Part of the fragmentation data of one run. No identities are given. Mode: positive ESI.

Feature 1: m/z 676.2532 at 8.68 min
101.0735	3
121.0539	4
228.1918	5
262.0912	4
266.0388	4
274.0887	3
282.0916	6
294.0798	5
306.1132	4
309.1009	4
324.0723	6
324.1241	100
325.1252	27
364.1193	4
402.2026	4
442.1959	4
471.1960	3
537.2713	4
556.1241	3
562.1809	4
592.6052	3
676.2532	23

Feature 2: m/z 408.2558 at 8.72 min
86.0255	9
137.1338	9
162.0507	6
173.0969	10
175.0370	7
180.0641	13
186.1322	6
187.0773	36
188.0762	8
200.1046	7
230.1192	8
231.0653	7
243.0513	9
246.1133	51
247.1136	19
260.9049	9
313.2444	7
335.2159	8
340.0057	9
382.2973	9
383.0230	6
408.2534	100

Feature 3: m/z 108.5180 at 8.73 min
86.0090	26
87.0046	34
96.0095	64
97.9941	25
98.0175	100

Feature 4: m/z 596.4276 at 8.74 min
83.0481	10
119.0866	7
185.0307	5
185.1371	8
211.1455	7
263.1827	5
266.1573	8
281.1948	7
299.1345	5
313.1409	5
314.2388	5
351.9292	6
493.3318	11
494.3351	5
511.3345	5
537.3093	5
537.3914	23
538.3925	10
545.3286	6
586.8616	5
593.2752	7
596.4291	100

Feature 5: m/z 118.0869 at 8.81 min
105.5173	8
118.0864	100

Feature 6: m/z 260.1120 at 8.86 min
133.9322	36
141.9880	42
145.0241	37
158.8563	44
192.0538	42
203.0395	36
203.1137	50
205.0708	31
212.1361	40
213.0422	39
218.0658	32
222.0554	41
227.0724	39
228.0462	32
229.0566	31
232.0737	41
236.0632	33
239.0979	38
243.0598	49
248.0855	78
249.1111	100
260.1092	77

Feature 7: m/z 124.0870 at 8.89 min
83.0631	6
124.0870	100

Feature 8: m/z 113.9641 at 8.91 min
90.9463	40
92.9496	8
97.0276	11
102.0078	10
111.0185	18
113.9640	100

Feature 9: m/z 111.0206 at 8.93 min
87.0037	12
88.0033	14
90.9467	7
96.0101	43
97.0101	100
100.0153	18
106.0139	10
107.0123	21
109.0165	15
111.0214	8

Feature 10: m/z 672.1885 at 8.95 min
303.1891	1
324.1262	2
414.1318	3
422.1006	1
442.1247	2
450.0982	1
492.1125	2
493.1204	2
494.0897	3
509.1369	2
524.1373	20
525.1411	9
552.1261	6
598.1486	2
602.1808	2
612.1602	2
613.1845	2
627.1974	2
644.1963	14
645.1989	3
646.2109	2
672.1860	100

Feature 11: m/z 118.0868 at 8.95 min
94.9441	6
118.0861	100

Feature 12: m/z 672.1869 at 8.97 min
181.8762	2
289.0418	3
350.1449	3
410.1074	2
414.1376	4
439.0526	3
442.1376	4
470.2342	4
494.0867	4
507.1330	3
508.1414	3
524.0419	2
524.0709	2
524.1375	21
525.1356	6
526.1293	4
567.2089	2
613.1760	7
644.2020	12
645.1988	9
646.1935	7
672.1857	100

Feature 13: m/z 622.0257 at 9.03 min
169.0799	7
197.0135	7
250.1302	8
283.1281	8
288.9414	10
291.9875	7
309.9541	7
324.0794	9
335.1232	9
340.1131	10
340.9742	6
362.2262	7
415.9947	9
421.3627	7
481.4228	7
518.0253	6
529.9282	7
540.0002	9
548.1901	10
575.0040	9
619.2703	17
622.0301	100

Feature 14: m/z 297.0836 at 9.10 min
83.0859	9
144.0055	7
176.9409	9
196.0650	9
209.0134	21
225.0405	20
227.0249	10
247.0093	8
251.0378	9
254.2888	12
255.2966	9
256.2643	100
257.2668	24
265.0249	19
265.1570	12
266.9998	18
269.0930	10
281.0526	11
282.0558	12
283.0290	65
283.9984	9
285.0283	9

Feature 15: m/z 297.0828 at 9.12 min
116.9733	9
139.9687	11
218.8884	8
227.0238	7
232.9234	7
237.2172	9
241.0513	8
249.0217	8
251.9088	11
252.0762	10
253.0178	9
256.2670	100
257.2697	14
265.0250	24
267.0014	17
267.9891	10
281.0494	17
282.0489	8
283.0004	12
283.0329	32
285.0202	21
297.0791	24

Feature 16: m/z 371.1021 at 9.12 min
91.0571	14
139.1151	11
167.0533	10
182.0363	16
206.0166	11
223.0612	11
251.0430	13
265.0318	12
268.9802	13
274.9507	10
283.0369	27
285.0121	49
299.0639	26
305.0083	13
311.0069	10
327.1623	10
340.0652	13
350.0231	10
355.0708	100
356.0614	20
357.0555	14
371.1009	16

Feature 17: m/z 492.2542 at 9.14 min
195.1067	3
220.1113	9
221.1213	3
234.1264	19
235.1345	15
250.1594	100
251.1632	17
252.1694	6
489.1129	3

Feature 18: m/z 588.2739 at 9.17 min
133.0905	4
220.1125	8
234.1286	10
245.1194	6
246.1260	5
250.1598	100
251.1626	18
260.1399	8
261.1438	3
285.0711	5
286.1557	4
301.1831	5
314.1912	4
316.2068	71
317.1613	3
317.2060	21
323.0926	7
409.3445	11
410.3509	5
532.2186	5
568.3124	3
588.2761	11

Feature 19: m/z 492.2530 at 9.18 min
169.1198	5
194.0930	5
196.1143	8
197.1172	7
198.0046	5
201.1260	6
220.1136	13
234.1333	18
235.1314	12
239.1012	5
250.1600	100
251.1597	25
252.1737	37
257.9884	5
277.0567	5
300.0799	7
335.7395	7
342.0598	8
422.2435	5
443.1844	9
466.1096	6
490.2665	5

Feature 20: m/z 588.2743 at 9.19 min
182.0105	5
205.0884	7
220.1097	14
222.1308	7
234.1258	12
235.1337	9
250.1582	100
251.1655	14
252.1691	5
260.1451	11
261.1449	5
289.2199	5
301.1694	4
316.2077	49
317.2113	17
326.0998	4
339.1165	5
409.3512	12
412.8036	5
476.9991	5
516.1248	4
518.0764	4

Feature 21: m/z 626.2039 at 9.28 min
80.9443	7
178.1163	6
242.0445	7
250.1510	7
268.0652	9
284.0548	32
284.0989	8
285.0634	15
298.0891	8
313.1440	9
322.1123	10
323.1107	12
324.0860	10
338.1049	10
338.7125	9
339.1091	38
340.1118	13
381.2009	21
546.8338	7
557.2124	12
623.0369	19
626.2047	100

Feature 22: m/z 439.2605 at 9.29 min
118.1115	7
145.0873	8
155.0087	7
215.0314	7
227.0657	7
261.0351	7
268.0951	8
271.0931	17
313.1435	27
330.1048	7
332.1169	39
332.3559	10
334.1135	8
335.1312	10
341.1229	100
342.1150	16
343.8169	8
350.1284	66
350.2147	7
351.0708	9
381.2043	13
385.1648	9

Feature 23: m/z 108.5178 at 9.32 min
76.8990	37
77.0590	100
96.0071	79
105.0156	61
107.0073	97

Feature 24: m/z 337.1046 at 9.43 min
126.9261	7
133.0973	7
142.0169	4
151.9403	9
215.0734	9
218.8758	10
220.9637	4
225.0463	8
252.7626	5
253.2372	5
265.2575	5
284.0547	7
285.0565	6
291.6910	12
298.0199	7
335.1294	7
335.1521	6
337.1064	100

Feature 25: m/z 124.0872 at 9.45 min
84.9592	3
124.0864	100

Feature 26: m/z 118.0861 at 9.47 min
94.9438	17
118.0859	100

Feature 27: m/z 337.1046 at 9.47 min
132.9646	5
135.0057	7
144.0830	4
162.0109	8
166.9097	9
213.9772	5
234.9339	16
251.0829	5
273.2582	8
284.0549	7
285.2340	9
289.9666	5
290.8780	6
294.9273	9
319.9579	6
337.1025	100

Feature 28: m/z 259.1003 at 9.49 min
103.0608	4
133.0980	7
144.9871	6
162.0643	5
187.0420	8
201.0621	7
206.9251	7
214.0398	5
214.1041	6
214.2206	4
215.0365	7
215.0757	7
216.9655	6
222.9330	9
227.0604	9
229.0503	13
234.8986	7
243.0639	8
244.0753	7
244.9389	10
252.9086	7
259.0972	100

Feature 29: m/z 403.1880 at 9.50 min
192.0826	8
205.0599	4
211.9593	6
253.0106	14
259.1189	6
267.7390	5
305.3335	9
310.8487	7
311.0931	8
319.0967	5
334.1047	14
335.0999	7
343.1677	7
347.9070	6
364.0890	8
364.8113	11
365.0726	7
369.8881	10
400.7017	8
401.1707	9
401.2653	100
403.1833	80

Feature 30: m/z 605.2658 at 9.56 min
218.0956	5
224.0968	5
239.0554	5
248.1456	8
252.1857	7
280.0687	5
281.0185	5
281.0785	5
294.1222	8
295.0802	6
310.1045	26
321.1482	6
322.1072	7
323.0827	6
338.1011	92
339.1093	27
340.1217	13
438.3104	5
547.2336	7
587.2593	19
588.2604	6
605.2645	100

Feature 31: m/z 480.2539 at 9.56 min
168.0813	11
175.0371	9
180.0812	8
181.0875	38
182.0997	11
184.1132	18
185.0592	7
195.1096	9
196.1110	38
205.0894	8
207.1170	6
213.0560	25
234.1268	6
239.0704	7
250.1542	8
252.1761	100
253.1779	14
318.2252	11
342.1188	8
424.1899	70
425.1914	13
480.2521	42

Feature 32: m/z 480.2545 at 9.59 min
168.0825	3
175.0392	3
181.0899	10
182.0950	8
184.1112	8
196.1145	34
197.1180	4
198.1299	4
213.0561	5
237.1501	3
252.1743	100
253.1770	18
302.0792	2
316.0979	3
318.2250	11
319.2319	3
342.1093	2
368.1311	5
412.2003	3
424.1913	63
425.1941	20
480.2543	63

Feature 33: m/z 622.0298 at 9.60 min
111.1210	6
173.0648	4
183.1129	5
193.0739	5
196.0830	5
203.0755	12
250.0224	5
288.9341	5
341.1211	7
368.8199	5
381.2190	6
386.7938	5
452.3374	6
477.1272	5
491.0116	4
543.0953	7
555.2397	5
558.0160	14
606.4647	8
618.3242	5
618.9449	5
622.0304	100

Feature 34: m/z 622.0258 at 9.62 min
163.9783	6
166.0874	8
188.0421	7
197.1313	6
216.0267	10
225.9230	6
231.9142	6
268.9259	10
289.9439	6
290.9348	9
311.1635	6
346.8293	6
395.7834	7
396.2081	6
403.8889	6
531.5556	6
540.0063	6
563.8656	8
593.5352	7
609.2869	8
619.3896	7
622.0281	100

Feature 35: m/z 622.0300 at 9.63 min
132.0513	5
152.0711	5
168.0043	5
242.1186	5
243.9421	4
297.0737	5
324.0877	5
328.7979	4
350.9739	5
352.8342	5
393.9845	5
399.9542	5
512.2631	5
539.9612	5
540.0024	8
553.1836	5
578.1322	8
580.0175	4
609.2867	6
619.3635	6
619.8766	5
622.0342	100

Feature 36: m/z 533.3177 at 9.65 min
181.0881	3
201.8671	3
204.0778	3
220.1124	8
234.1286	16
235.1377	18
250.1606	100
251.1637	21
263.1631	2
383.6750	3
445.2609	2
477.2529	2
533.3147	7

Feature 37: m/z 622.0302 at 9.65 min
99.0794	7
164.9592	9
205.7679	7
236.9248	6
246.9206	11
269.9386	6
308.9453	6
317.8890	6
327.9627	6
331.9579	11
393.9697	8
404.2454	7
408.0835	8
455.9802	11
475.9725	8
495.7466	9
505.4075	6
527.1030	6
558.0148	8
565.2015	7
585.8489	6
622.0258	100

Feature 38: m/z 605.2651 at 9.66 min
196.1156	3
232.1098	3
234.1332	3
242.0501	3
250.1598	7
267.0545	3
268.0644	3
280.0603	4
308.0873	3
310.0719	5
310.1082	29
311.1114	7
324.1246	3
325.0909	4
338.1029	78
339.1038	12
340.1140	7
391.1416	3
587.2552	24
588.2617	10
589.2628	3
605.2646	100

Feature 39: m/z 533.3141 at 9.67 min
161.1209	4
173.0066	4
180.0751	4
196.1094	6
198.0876	5
234.1300	17
235.1400	6
248.2404	5
250.1577	100
251.1629	21
330.7752	5
334.1512	4
364.7845	4
384.8958	4
397.3132	5
400.8785	5
405.2571	4
445.2668	5
494.9529	4
499.0342	4
499.3126	6
511.0488	5

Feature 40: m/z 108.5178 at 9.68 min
87.0047	55
96.0093	88
98.0113	100

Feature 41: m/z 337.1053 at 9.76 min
81.0682	13
95.0845	25
125.1353	10
159.1148	9
161.1305	14
174.9021	15
177.1333	9
179.1782	9
183.1142	11
207.0990	10
213.0431	16
238.0469	9
245.2229	20
258.2220	10
259.0988	8
271.2518	20
290.2587	15
305.2020	12
308.0408	11
317.2466	16
318.2501	40
337.1077	100

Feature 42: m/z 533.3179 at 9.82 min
100.9949	3
119.0876	4
121.0351	3
172.1124	4
181.0844	3
194.0984	9
196.1207	4
203.0351	4
220.1148	5
234.1258	8
235.1346	25
236.1574	3
250.1609	100
251.1605	11
252.1715	5
272.1440	3
282.2766	3
295.0932	4
445.2609	4
461.2617	3
502.1365	3
531.2866	5

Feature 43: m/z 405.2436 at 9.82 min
107.0860	11
131.0496	17
159.0434	12
161.1346	9
163.1483	28
173.0622	9
175.0412	7
189.0550	96
190.0562	13
203.0700	27
215.0670	8
241.0906	7
243.1056	15
255.1016	100
256.1055	10
269.1188	37
281.1165	21
283.1299	18
295.1343	9
297.1478	10
309.1510	10
405.2460	74

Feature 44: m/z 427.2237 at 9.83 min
96.0886	4
135.1133	5
156.0871	7
193.1285	7
213.0510	6
227.1824	8
233.9006	6
261.9004	9
264.1726	7
269.1144	4
283.1203	7
310.8497	4
314.0883	5
315.0860	7
363.8161	5
370.8415	6
373.2370	7
381.2089	17
382.2000	6
387.1724	6
397.8115	9
427.2220	100

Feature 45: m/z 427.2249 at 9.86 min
111.1180	14
195.0366	15
222.9799	10
226.9726	16
240.9662	10
242.1558	12
250.1601	10
282.7790	9
303.0153	9
330.8725	10
333.1688	12
348.7899	11
379.9909	11
381.2028	11
383.3195	8
384.2276	10
384.3746	8
396.0321	12
398.9323	12
406.9589	11
425.3604	8
427.2238	100

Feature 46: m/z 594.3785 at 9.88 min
166.1581	2
227.1744	3
294.1206	2
310.6885	2
344.2149	2
348.1964	2
351.2102	2
354.2129	2
354.7170	4
359.7083	4
364.7530	2
367.2166	2
410.7648	7
411.2420	3
435.2339	2
449.8027	2
467.2931	3
572.2639	3
572.8730	2
580.8694	3
586.3969	3
594.3792	100

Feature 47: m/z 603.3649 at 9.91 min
86.0975	12
120.0806	6
338.1109	4
368.1876	5
419.7412	4
420.2421	3
460.2896	3
465.2386	4
476.2845	4
476.7925	5
481.2701	10
484.2960	3
499.2273	3
509.2709	4
515.2704	3
516.2631	4
532.3264	3
532.8235	7
589.8689	3
590.3771	3
593.3615	4
603.3665	100

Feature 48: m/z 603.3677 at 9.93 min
86.0972	11
120.0806	4
158.0156	2
281.0703	3
353.1894	3
358.1842	3
363.1990	4
368.1857	3
396.1854	3
420.7399	3
465.2511	4
476.2848	6
477.2851	4
481.2700	11
482.2743	4
483.2712	6
515.2620	3
532.8255	3
581.3601	3
588.3730	3
589.3679	4
603.3657	100

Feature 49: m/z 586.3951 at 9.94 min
86.0967	100
120.0804	11
183.1497	15
199.1836	19
259.1296	8
340.2587	7
374.2469	15
453.3377	10
462.3258	14
515.8557	14
518.8659	14
518.8990	8
520.3843	8
529.8501	33
530.3661	13
530.8767	8
544.3719	8
560.4126	7
572.3939	12
575.8962	12
576.4337	10
586.3940	65

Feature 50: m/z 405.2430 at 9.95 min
121.1003	5
131.0499	14
135.1175	8
163.1483	31
175.0398	5
189.0549	68
190.0564	5
199.0396	8
201.0535	4
203.0703	21
229.0848	12
243.1034	25
255.1025	100
256.1058	13
269.1185	47
270.1230	11
281.1171	21
283.1332	4
295.1344	6
309.1466	7
323.1674	6
405.2436	48

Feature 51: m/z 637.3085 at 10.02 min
121.0300	31
150.0548	9
166.0490	9
203.0701	43
204.0809	9
242.2017	9
255.1466	8
329.1849	9
337.0270	10
363.9997	11
396.2526	100
407.2208	12
470.0557	10
525.1751	11
525.7610	12
575.0405	8
581.2374	14
582.2379	9
591.5677	9
615.3630	10
634.2214	13
637.3082	47

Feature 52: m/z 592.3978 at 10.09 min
86.0968	100
120.0807	35
183.1511	23
184.1389	8
199.1810	12
211.1426	26
227.1754	12
233.1675	13
245.1319	15
261.1613	18
262.1669	8
324.2306	11
358.2174	8
374.2426	14
375.2455	8
471.2916	7
479.3123	7
535.8555	24
536.3566	16
551.4012	7
584.3914	7
585.3900	8

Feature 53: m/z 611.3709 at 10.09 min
237.0273	2
256.1460	2
292.1070	2
314.6925	2
364.1918	2
379.2279	2
382.7525	2
415.7407	2
427.7341	3
454.1967	2
467.2821	2
484.2963	4
489.2758	2
489.7891	2
540.8386	2
587.4220	2
589.8939	2
597.3755	3
602.3599	2
602.8749	2
603.3940	2
611.3711	100

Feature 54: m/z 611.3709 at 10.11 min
292.1454	2
311.1752	2
315.1952	2
323.1810	2
354.2104	2
358.2265	2
360.2147	2
362.7305	2
367.2181	2
375.7169	2
410.7495	5
419.2737	2
427.7511	2
433.2572	2
467.3005	3
475.8340	2
484.2871	2
540.8165	2
589.3581	2
597.3714	3
603.3943	2
611.3707	100

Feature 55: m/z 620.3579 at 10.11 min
86.0950	5
120.0814	9
201.0332	4
316.7262	4
368.1801	4
380.1543	4
382.1365	3
419.7398	4
430.1675	4
436.7334	5
465.2393	7
476.2775	3
481.2677	5
493.2773	4
494.2775	4
501.2884	4
502.2458	4
543.2613	6
549.2294	4
553.8119	3
618.8570	28
620.3574	100

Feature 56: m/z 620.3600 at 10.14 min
86.0979	10
120.0835	5
243.9426	5
244.0685	4
251.1126	5
311.1074	3
319.0909	4
403.1667	3
413.9743	3
436.7342	5
465.2392	3
476.2684	4
476.7827	6
481.2771	4
483.2811	3
491.7997	4
493.7654	3
515.2535	4
543.2488	4
578.3287	4
618.8553	18
620.3569	100

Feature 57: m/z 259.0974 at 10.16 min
121.1049	19
154.0710	8
162.9905	11
177.0706	8
184.0746	11
191.0792	11
193.0838	15
205.0481	5
213.0464	15
219.1629	9
225.0351	11
227.0687	17
229.0458	15
230.0348	8
232.0536	8
235.8870	23
243.0905	10
247.0157	9
248.8761	7
251.9119	7
252.9139	10
259.0959	100

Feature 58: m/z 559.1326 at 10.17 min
207.0320	2
209.0342	2
223.0632	11
224.0667	3
225.0452	7
225.0596	9
226.0490	4
227.0406	5
283.0500	2
285.0141	8
299.0660	6
300.0654	4
301.0590	8
357.0664	7
358.0704	5
359.0697	2
371.0951	5
372.1019	9
373.0971	20
374.1015	5
375.0984	4
559.1329	100

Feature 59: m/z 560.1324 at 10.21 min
223.0670	4
224.0658	6
225.0478	5
226.0439	4
227.0426	7
228.0415	3
270.0010	2
286.0137	2
287.0099	2
299.0636	5
301.0558	5
302.0667	4
303.0588	2
356.0672	2
357.0701	6
358.0701	5
359.0612	3
372.1053	7
373.1034	10
374.0988	11
375.0951	4
560.1320	100

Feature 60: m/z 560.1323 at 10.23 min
175.1355	2
211.0069	3
223.0642	7
224.0680	4
225.0626	9
227.0374	6
283.0455	2
286.0066	4
286.3355	3
298.0788	2
299.0833	2
301.0568	4
303.0577	4
356.0725	3
357.0670	4
358.0627	6
359.0670	3
372.1003	6
373.0979	12
374.0939	13
375.0934	3
560.1341	100

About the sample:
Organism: Citrus sinensis
Instrument: maXis 4G
Preparation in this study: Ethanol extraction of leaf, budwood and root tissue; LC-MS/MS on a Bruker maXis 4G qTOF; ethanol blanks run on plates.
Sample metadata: material: Roots; setting: orchard grove; health: Survivor; extract: ethanol; disease rating: 2; strain: Ruby Red scion; genotype: rootstock 897 (Cleo x Flying Dragon Trifoliate)
Project: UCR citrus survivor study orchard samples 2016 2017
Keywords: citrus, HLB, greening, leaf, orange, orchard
